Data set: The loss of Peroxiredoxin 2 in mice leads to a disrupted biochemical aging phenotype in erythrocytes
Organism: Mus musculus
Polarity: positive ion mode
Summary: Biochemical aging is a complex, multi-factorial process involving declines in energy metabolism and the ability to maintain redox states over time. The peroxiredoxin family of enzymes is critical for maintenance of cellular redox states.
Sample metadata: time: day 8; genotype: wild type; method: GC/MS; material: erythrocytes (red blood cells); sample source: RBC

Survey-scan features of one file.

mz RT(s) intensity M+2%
134.0 785 8.5e4 -
89.3 785 6.8e4 -
106.0 785 6.7e4 -
282.2 785 9.4e4 -
221.1 785 9.7e4 -
96.1 786 1.0e5 -
280.7 786 8.9e4 -
354.8 786 7.0e4 -
206.3 786 9.2e4 -
429.1 787 7.9e4 -
148.7 787 1.0e5 -
149.5 787 7.3e4 -
149.1 787 2.2e5 -
57.1 787 1.1e5 -
167.2 787 9.0e4 -
68.9 787 8.1e4 -
148.1 787 9.5e4 -
280.7 788 9.0e4 -
146.1 788 8.5e4 -
355.2 788 6.7e4 -
299.1 789 7.6e4 -
327.1 790 6.7e4 -
206.3 790 1.6e5 -
79.2 790 9.2e4 -
93.0 790 6.9e4 -
77.1 791 6.2e4 -
283.2 792 6.5e4 -
205.4 792 6.2e4 -
95.1 793 6.0e4 -
148.1 793 8.2e4 -
282.2 794 1.1e5 -
96.3 794 9.6e4 -
206.1 794 9.3e4 -
91.2 794 6.8e4 -
342.2 794 6.1e4 -
209.1 794 1.5e5 -
149.1 795 7.5e4 -
146.3 795 6.5e4 -
72.3 795 1.0e5 -
325.1 796 6.0e4 -
221.1 796 1.1e5 -
267.1 796 9.4e4 -
71.3 796 7.1e4 -
355.0 796 8.6e4 26
429.1 796 6.3e4 -
283.3 797 6.8e4 -
96.2 797 7.2e4 -
148.0 797 1.1e5 -
342.7 797 7.3e4 -
57.2 797 7.1e4 -
95.9 798 7.5e4 -
190.8 798 8.0e4 -
429.1 798 7.1e4 -
299.1 798 7.8e4 -
146.6 799 8.2e4 -
59.1 799 6.5e4 -
205.2 799 8.6e4 -
280.5 799 7.5e4 -
71.2 800 6.3e4 -
149.1 800 7.5e4 -
72.0 800 8.8e4 -
265.2 800 7.0e4 -
131.1 800 6.6e4 -
326.8 801 6.6e4 -
192.3 801 7.0e4 -
133.3 802 7.0e4 -
206.2 802 1.3e5 -
177.0 802 6.0e4 -
280.0 803 6.0e4 -
193.0 803 1.3e5 -
55.2 803 7.3e4 -
355.2 803 6.9e4 -
135.1 804 6.4e4 -
283.1 804 9.2e4 -
223.2 804 6.6e4 -
96.1 805 1.4e5 -
57.1 805 6.7e4 -
72.2 805 7.6e4 -
205.5 805 7.1e4 -
325.0 806 8.3e4 -
72.2 806 8.1e4 -
429.2 806 7.3e4 -
343.2 806 6.9e4 -
146.2 807 6.9e4 -
193.3 808 1.3e5 -
354.9 808 6.3e4 -
96.2 808 1.2e5 -
280.7 809 1.8e5 -
206.2 809 1.6e5 -
429.1 809 7.0e4 -
72.1 809 8.4e4 -
129.1 810 7.2e4 -
135.2 810 7.3e4 -
93.1 810 7.1e4 -
239.1 812 6.3e4 -
133.1 813 1.0e5 -
97.3 813 6.6e4 -
131.1 813 7.2e4 -
148.1 814 1.0e5 -
354.7 814 6.1e4 -
116.9 814 8.3e4 -
197.2 814 6.0e4 -
145.0 815 6.0e4 -
132.4 815 9.0e4 -
220.9 816 1.0e5 -
280.1 816 6.7e4 -
355.1 816 1.2e5 -
221.2 816 1.1e5 -
72.1 816 7.9e4 -
327.1 817 1.0e5 -
251.2 817 6.4e4 -
205.7 817 9.9e4 -
146.4 817 8.4e4 -
210.0 817 7.1e4 -
55.1 817 1.3e5 -
325.1 817 9.2e4 -
216.2 817 8.1e4 -
135.1 817 7.7e4 -
265.0 817 7.3e4 -
283.3 817 6.8e4 -
280.4 818 1.1e5 -
57.2 818 6.4e4 -
299.0 818 8.5e4 -
342.1 819 8.6e4 -
341.6 819 7.4e4 -
429.4 819 9.2e4 -
249.1 819 7.2e4 -
206.3 820 1.9e5 -
327.1 820 7.4e4 -
71.0 820 6.8e4 -
72.0 820 1.1e5 -
72.5 821 1.8e5 -
401.1 821 6.5e4 -
356.3 821 6.1e4 -
342.9 822 8.2e4 -
299.1 822 7.6e4 -
133.1 823 1.3e5 -
148.0 823 8.3e4 -
205.2 824 9.7e4 -
300.0 824 6.8e4 -
267.2 824 1.1e5 -
73.9 825 1.1e5 -
146.1 825 8.4e4 -
265.0 825 7.5e4 -
429.1 826 8.9e4 -
192.1 826 7.1e4 -
266.1 826 6.0e4 -
149.1 826 7.8e4 -
72.2 826 1.2e5 -
55.1 826 7.7e4 -
269.1 827 6.3e4 -
326.7 827 7.5e4 -
267.1 827 1.4e5 -
77.1 827 7.4e4 -
72.2 828 1.4e5 -
135.0 828 9.5e4 -
430.2 828 6.7e4 -
356.1 828 7.1e4 -
355.1 829 1.1e5 -
70.9 829 6.0e4 -
96.3 830 9.3e4 -
266.5 830 6.5e4 -
428.4 830 6.2e4 -
55.2 831 9.9e4 -
197.2 831 7.8e4 -
95.2 831 7.4e4 -
416.0 831 6.1e4 -
119.0 831 6.0e4 -
131.1 832 1.2e5 -
148.1 832 8.3e4 -
69.1 832 7.4e4 -
429.1 832 9.8e4 -
266.2 832 6.5e4 -
130.9 832 6.1e4 -
251.0 833 7.2e4 -
121.2 833 7.1e4 -
135.0 833 7.0e4 -
280.3 833 1.1e5 -
343.1 834 8.4e4 -
268.9 834 6.8e4 -
313.2 834 6.1e4 -
324.8 834 1.0e5 -
340.5 834 1.1e5 -
249.1 834 8.5e4 -
195.1 834 6.1e4 -
313.1 835 6.7e4 -
414.7 835 6.5e4 -
77.0 835 6.0e4 -
221.0 835 1.2e5 -
430.3 835 6.0e4 -
145.2 835 6.6e4 -
148.0 836 9.0e4 -
161.1 836 7.0e4 -
252.7 836 7.3e4 -
328.1 836 6.2e4 -
96.1 836 1.5e5 -
135.1 837 7.7e4 -
71.5 837 9.1e4 -
356.4 837 7.9e4 -
284.1 837 7.8e4 -
